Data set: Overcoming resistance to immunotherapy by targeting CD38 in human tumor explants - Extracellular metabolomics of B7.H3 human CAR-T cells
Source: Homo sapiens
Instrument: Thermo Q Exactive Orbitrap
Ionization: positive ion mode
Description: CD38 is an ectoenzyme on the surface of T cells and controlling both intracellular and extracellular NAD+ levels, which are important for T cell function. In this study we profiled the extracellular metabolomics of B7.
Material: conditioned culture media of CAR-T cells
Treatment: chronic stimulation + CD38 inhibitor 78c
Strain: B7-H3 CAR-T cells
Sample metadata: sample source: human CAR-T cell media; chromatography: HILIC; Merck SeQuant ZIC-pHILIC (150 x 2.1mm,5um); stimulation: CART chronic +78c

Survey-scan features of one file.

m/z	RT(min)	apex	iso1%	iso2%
156.066	5.11	7.5e5	-	-
114.055	5.11	6.9e5	-	-
248.149	5.11	6.7e5	-	-
160.060	5.11	4.9e5	-	-
273.119	5.11	4.0e5	-	-
260.044	5.11	3.5e5	-	-
400.244	5.11	3.0e5	-	-
173.137	5.11	2.9e5	-	-
505.243	5.11	2.9e5	-	-
73.076	5.13	2.0e6	-	-
127.087	5.13	1.9e6	-	-
137.082	5.13	1.8e6	-	-
316.137	5.13	1.8e6	14	-
189.074	5.13	1.7e6	-	-
98.071	5.13	1.3e6	-	-
234.077	5.13	1.2e6	-	-
166.098	5.13	1.2e6	-	-
140.082	5.13	1.2e6	-	-
230.139	5.13	1.2e6	-	-
139.098	5.13	1.1e6	-	-
245.113	5.13	1.1e6	-	-
151.098	5.13	1.0e6	-	-
122.071	5.13	1.0e6	-	-
204.087	5.13	9.5e5	-	-
201.124	5.13	9.4e5	-	-
179.093	5.13	9.1e5	-	-
136.087	5.13	8.5e5	-	-
113.071	5.13	8.4e5	-	-
102.055	5.13	7.9e5	-	-
163.098	5.13	7.5e5	-	-
101.071	5.13	7.4e5	-	-
193.109	5.13	7.3e5	-	-
261.040	5.13	7.0e5	-	-
175.098	5.13	6.6e5	-	-
155.093	5.13	6.5e5	-	-
195.077	5.13	6.0e5	-	-
212.103	5.13	5.9e5	-	-
287.141	5.13	5.7e5	-	-
168.113	5.13	5.7e5	-	-
123.067	5.13	5.7e5	-	-
194.104	5.13	5.1e5	-	-
117.066	5.13	5.1e5	-	-
398.129	5.13	4.8e5	-	-
393.192	5.13	4.8e5	-	-
182.093	5.13	4.6e5	-	-
331.130	5.13	4.5e5	-	-
164.082	5.13	4.5e5	-	-
181.108	5.13	4.3e5	-	-
199.072	5.13	4.1e5	-	-
195.088	5.13	4.1e5	-	-
188.093	5.13	4.0e5	-	-
138.103	5.13	4.0e5	-	-
164.093	5.13	4.0e5	-	-
218.103	5.13	3.9e5	-	-
141.077	5.13	3.6e5	-	-
209.104	5.13	3.6e5	-	-
261.121	5.13	3.5e5	-	-
206.103	5.13	3.4e5	-	-
415.098	5.13	3.4e5	-	-
126.103	5.13	3.3e5	-	-
183.088	5.13	3.0e5	-	-
232.095	5.13	3.0e5	-	-
142.098	5.13	3.0e5	-	-
168.067	5.13	2.8e5	-	-
182.104	5.13	2.8e5	-	-
169.061	5.13	2.7e5	-	-
130.098	5.13	2.7e5	-	-
197.104	5.13	2.6e5	-	-
98.060	5.13	2.6e5	-	-
178.098	5.13	2.6e5	-	-
283.140	5.13	2.5e5	-	-
458.200	5.13	2.4e5	-	-
234.098	5.13	2.1e5	-	-
242.114	5.15	8.1e5	-	-
319.043	5.15	4.0e5	-	-
294.141	5.15	3.5e5	-	-
149.071	5.15	3.3e5	-	-
120.102	5.15	3.0e5	-	-
254.141	5.15	2.7e5	-	-
259.093	5.15	2.1e5	-	-
138.055	5.17	4.7e5	-	-
352.067	5.17	2.1e5	-	-
214.074	5.19	1.3e6	-	-
231.044	5.19	5.4e5	-	-
312.128	5.19	3.3e5	-	-
237.052	5.19	3.2e5	-	-
144.051	5.19	2.7e5	-	-
177.000	5.19	2.6e5	-	-
318.047	5.19	2.2e5	-	-
86.096	5.21	1.5e6	-	-
192.092	5.21	1.5e6	-	-
312.095	5.21	6.3e5	-	-
126.060	5.21	3.1e5	-	-
137.028	5.21	2.6e5	-	-
340.141	5.21	2.1e5	-	-
142.067	5.23	2.2e6	8	-
157.067	5.23	1.9e6	-	-
292.125	5.23	1.9e6	-	-
394.188	5.23	1.8e6	20	-
410.181	5.23	1.6e6	-	-
101.041	5.23	1.5e6	-	-
291.119	5.23	1.3e6	-	-
175.077	5.23	1.2e6	-	-
409.185	5.23	1.2e6	-	-
240.109	5.23	1.1e6	-	-
200.055	5.23	1.1e6	-	-
308.155	5.23	1.0e6	-	-
273.084	5.23	8.9e5	-	-
123.081	5.23	7.0e5	-	-
149.082	5.23	6.7e5	-	-
124.063	5.23	6.1e5	-	-
141.071	5.23	5.7e5	-	-
176.092	5.23	5.2e5	-	-
513.159	5.23	4.7e5	-	-
89.071	5.23	4.2e5	-	-
168.063	5.23	3.9e5	-	-
124.057	5.23	3.8e5	-	-
408.188	5.23	3.7e5	-	-
139.087	5.23	3.4e5	-	-
189.087	5.23	3.3e5	-	-
291.128	5.23	3.2e5	-	-
156.051	5.23	3.2e5	-	-
388.125	5.23	3.1e5	-	-
288.092	5.23	3.0e5	-	-
156.102	5.23	2.9e5	-	-
392.065	5.23	2.8e5	-	-
290.269	5.23	2.7e5	-	-
137.036	5.23	2.5e5	-	-
196.108	5.23	2.5e5	-	-
195.124	5.23	2.5e5	-	-
174.081	5.23	2.4e5	-	-
212.128	5.23	2.3e5	-	-
75.044	5.23	2.2e5	-	-
208.108	5.23	2.1e5	-	-
383.218	5.23	2.1e5	-	-
207.018	5.23	2.0e5	-	-
127.056	5.25	1.4e6	-	-
228.098	5.25	7.9e5	-	-
137.053	5.25	6.7e5	-	-
156.070	5.25	5.7e5	-	-
315.103	5.25	5.4e5	-	-
316.084	5.25	3.7e5	-	-
100.044	5.25	3.7e5	-	-
330.081	5.25	3.4e5	-	-
201.074	5.25	3.3e5	-	-
364.136	5.25	2.8e5	-	-
134.081	5.25	2.5e5	-	-
284.099	5.25	2.5e5	-	-
117.071	5.25	2.1e5	-	-
295.066	5.27	1.7e6	12	-
119.035	5.27	6.2e5	-	-
145.048	5.27	4.0e5	-	-
185.056	5.27	3.8e5	-	-
112.039	5.27	3.5e5	-	-
172.097	5.27	3.5e5	-	-
248.094	5.28	8.0e5	-	-
315.090	5.28	5.7e5	-	-
110.035	5.28	3.5e5	-	-
279.051	5.28	3.1e5	-	-
256.101	5.28	3.0e5	-	-
160.025	5.28	2.8e5	-	-
280.139	5.28	2.4e5	-	-
188.129	5.28	2.0e5	-	-
273.125	5.30	1.9e6	11	-
154.098	5.30	1.2e6	-	-
142.050	5.30	1.2e6	-	-
509.219	5.30	9.2e5	-	-
262.165	5.30	6.4e5	-	-
178.072	5.30	5.6e5	-	-
514.155	5.30	5.5e5	-	-
415.123	5.30	4.5e5	-	-
212.103	5.30	4.0e5	-	-
124.040	5.30	3.9e5	-	-
109.076	5.30	3.6e5	-	-
310.114	5.30	2.9e5	-	-
289.139	5.30	2.9e5	-	-
213.124	5.30	2.5e5	-	-
176.005	5.30	2.3e5	-	-
375.122	5.30	2.2e5	-	-
113.054	5.30	2.2e5	-	-
278.055	5.30	2.0e5	-	-
282.118	5.30	2.0e5	-	-
137.042	5.32	1.2e6	-	-
258.108	5.32	7.2e5	-	-
148.097	5.32	6.3e5	-	-
412.129	5.32	5.0e5	-	-
137.003	5.32	4.5e5	-	-
275.158	5.32	3.0e5	-	-
208.064	5.32	2.4e5	-	-
276.196	5.32	2.3e5	-	-
214.099	5.32	2.1e5	-	-
266.104	5.34	8.4e5	-	-
324.182	5.34	8.1e5	-	-
423.220	5.34	5.7e5	-	-
272.129	5.34	5.0e5	-	-
137.090	5.34	4.0e5	-	-
214.144	5.34	2.8e5	-	-
528.190	5.34	2.3e5	-	-
217.097	5.34	2.3e5	-	-
424.216	5.36	1.1e6	-	-
420.150	5.36	5.6e5	-	-
428.156	5.36	5.1e5	-	-
241.082	5.36	5.0e5	-	-
198.113	5.36	3.7e5	-	-
174.089	5.36	3.1e5	-	-
200.201	5.36	2.7e5	-	-
229.199	5.36	2.3e5	-	-
269.137	5.36	2.2e5	-	-
366.138	5.36	2.1e5	-	-
284.124	5.36	2.1e5	-	-
126.066	5.38	1.1e6	-	-
146.060	5.38	3.6e5	-	-
370.078	5.38	3.5e5	-	-
427.160	5.38	2.7e5	-	-
169.097	5.40	5.5e5	-	-
108.068	5.40	2.5e5	-	-
144.102	5.42	1.5e6	-	-
291.082	5.42	3.9e5	-	-
168.069	5.42	3.2e5	-	-
210.079	5.42	3.0e5	-	-
226.119	5.42	2.4e5	-	-
146.154	5.42	2.4e5	-	-
192.066	5.44	1.1e6	-	-
216.123	5.44	3.3e5	-	-
358.198	5.44	3.0e5	-	-
216.058	5.44	2.2e5	-	-
228.123	5.44	2.2e5	-	-
132.110	5.46	1.2e6	-	-
343.064	5.46	2.5e5	-	-
136.076	5.48	8.1e5	-	-
86.094	5.48	7.2e5	-	-
86.075	5.48	3.5e5	-	-
392.288	5.48	3.3e5	-	-
120.045	5.48	2.7e5	-	-
86.088	5.50	2.7e5	-	-
75.031	5.50	2.2e5	-	-
291.170	5.51	4.3e5	-	-
244.118	5.51	2.9e5	-	-
86.089	5.51	2.1e5	-	-
227.139	5.51	2.1e5	-	-
132.142	5.53	1.7e6	-	-
132.092	5.53	6.4e5	-	-
87.094	5.53	5.5e5	-	-
329.142	5.53	3.8e5	-	-
287.196	5.53	2.0e5	-	-
176.066	5.55	1.3e6	-	-
132.091	5.55	8.9e5	-	-
245.150	5.55	8.6e5	-	-
138.116	5.55	8.4e5	-	-
102.066	5.55	4.0e5	-	-
269.124	5.55	3.0e5	-	-
340.114	5.55	2.5e5	-	-
526.222	5.57	4.4e5	43	-
199.108	5.57	2.5e5	-	-
132.143	5.59	1.3e6	-	-
132.094	5.59	1.2e6	-	-
244.154	5.59	2.9e5	-	-
86.106	5.59	2.5e5	-	-
687.214	5.59	2.4e5	-	-
159.077	5.59	2.2e5	-	-
101.071	5.63	2.8e5	-	-
168.113	5.63	2.1e5	-	-
230.114	5.65	1.3e6	-	-
182.093	5.65	2.0e5	-	-
320.134	5.67	6.0e5	-	-
164.092	5.67	2.8e5	-	-
194.093	5.67	2.2e5	-	-
120.066	5.69	1.9e6	-	-
142.123	5.69	4.2e5	-	-
199.089	5.69	3.3e5	-	-
285.108	5.69	3.0e5	-	-
139.050	5.69	3.0e5	-	-
115.123	5.69	2.9e5	-	-
170.093	5.69	2.8e5	-	-
227.086	5.69	2.6e5	-	-
338.342	5.69	2.3e5	-	-
229.082	5.69	2.2e5	-	-
256.093	5.69	2.2e5	-	-
192.087	5.69	2.1e5	-	-
188.092	5.69	2.1e5	-	-
123.041	5.71	3.8e5	-	-
215.103	5.71	2.3e5	-	-
314.107	5.71	2.0e5	-	-
270.113	5.71	2.0e5	-	-
76.076	5.73	2.2e6	-	-
123.055	5.73	1.3e6	12	-
158.081	5.73	9.4e5	-	-
221.092	5.73	9.0e5	-	-
277.066	5.73	6.9e5	-	-
271.110	5.73	5.5e5	22	-
184.108	5.73	3.9e5	-	-
371.237	5.73	3.9e5	-	-
249.108	5.73	2.6e5	-	-
132.012	5.73	2.5e5	-	-
144.928	5.73	2.4e5	-	-
210.088	5.73	2.3e5	-	-
174.057	5.73	2.0e5	-	-
202.119	5.74	7.7e5	-	-
215.066	5.74	6.1e5	-	-
163.071	5.74	5.6e5	-	-
142.069	5.74	4.2e5	-	-
286.140	5.74	3.5e5	-	-
275.124	5.74	3.0e5	-	-
212.104	5.74	2.6e5	-	-
186.096	5.74	2.4e5	-	-
212.085	5.74	2.0e5	-	-
206.128	5.78	2.4e5	-	-
175.054	5.80	1.3e6	-	-
194.085	5.80	1.2e6	16	-
242.284	5.80	4.7e5	-	-
186.076	5.80	4.6e5	-	-
313.176	5.80	3.5e5	-	-
134.118	5.80	2.6e5	-	-
142.086	5.80	2.4e5	-	-
370.234	5.82	1.8e6	-	-
106.086	5.82	8.5e5	-	-
128.954	5.82	8.2e5	-	-
160.097	5.82	5.9e5	-	-
217.118	5.82	4.4e5	-	-
196.108	5.82	2.6e5	-	-
214.100	5.82	2.5e5	-	-
220.082	5.82	2.3e5	-	-
164.067	5.82	2.0e5	-	-
350.182	5.84	1.0e6	21	-
112.051	5.84	9.3e5	-	-
193.155	5.84	5.2e5	-	-
444.271	5.84	2.8e5	-	-
86.118	5.84	2.5e5	-	-
200.201	5.84	2.2e5	-	-
132.085	5.88	6.5e5	-	-
304.150	5.90	1.8e6	-	-
147.077	5.90	2.6e5	-	-
158.045	5.90	2.1e5	-	-
195.038	5.92	5.7e5	-	-
82.065	5.92	5.4e5	-	-
86.117	5.92	5.0e5	-	-
127.073	5.94	3.6e5	-	-
135.110	5.94	2.0e5	-	-
118.080	5.96	1.3e6	-	-
176.139	5.96	5.0e5	-	-
305.154	5.96	3.0e5	-	-
132.109	5.97	2.0e6	-	-
132.061	5.97	1.6e6	-	-
132.118	5.97	7.5e5	-	-
80.050	5.97	5.4e5	-	-
326.192	5.97	2.6e5	-	-
87.094	5.99	7.4e5	-	-
86.075	5.99	5.3e5	-	-
118.079	5.99	5.0e5	-	-
329.142	5.99	3.4e5	-	-
180.087	5.99	2.3e5	-	-
118.052	6.01	1.4e6	-	-
132.144	6.01	9.9e5	-	-
118.122	6.01	9.2e5	-	-
115.076	6.01	4.7e5	-	-
86.119	6.01	3.6e5	-	-
258.108	6.01	3.0e5	-	-
135.003	6.01	2.4e5	-	-
86.099	6.03	1.2e6	-	-
132.111	6.03	8.7e5	-	-
217.082	6.03	7.7e5	-	-
265.118	6.03	4.2e5	-	-
514.313	6.03	3.5e5	-	-
132.012	6.03	2.7e5	-	-
86.106	6.03	2.0e5	-	-
119.084	6.05	1.9e6	-	-
132.113	6.05	6.8e5	-	-
132.091	6.05	6.2e5	-	-
132.120	6.05	5.5e5	-	-
87.103	6.05	2.3e5	-	-
86.088	6.05	2.3e5	-	-
86.102	6.05	2.2e5	-	-
104.053	6.07	2.1e6	-	-
86.100	6.07	8.8e5	-	-
257.147	6.07	7.4e5	-	-
86.101	6.07	3.2e5	-	-
325.122	6.07	2.5e5	-	-
288.192	6.07	2.4e5	-	-
118.072	6.09	6.7e5	-	-
118.099	6.09	5.9e5	-	-
185.165	6.09	4.3e5	-	-
303.228	6.09	3.0e5	-	-
182.191	6.09	2.6e5	-	-
124.039	6.09	2.2e5	-	-
201.168	6.09	2.2e5	-	-
118.093	6.11	1.2e6	-	-
233.113	6.11	5.9e5	-	-
276.108	6.11	4.3e5	-	-
181.097	6.11	2.2e5	-	-
118.083	6.13	2.2e6	-	-
140.068	6.13	1.6e6	-	-
248.149	6.13	5.9e5	-	-
156.042	6.13	5.2e5	-	-
192.138	6.13	2.2e5	-	-
90.066	6.15	5.2e5	-	-
225.087	6.15	4.2e5	-	-
203.055	6.15	3.2e5	-	-
290.123	6.15	2.0e5	-	-
150.051	6.17	8.6e5	-	-
337.162	6.17	2.2e5	-	-
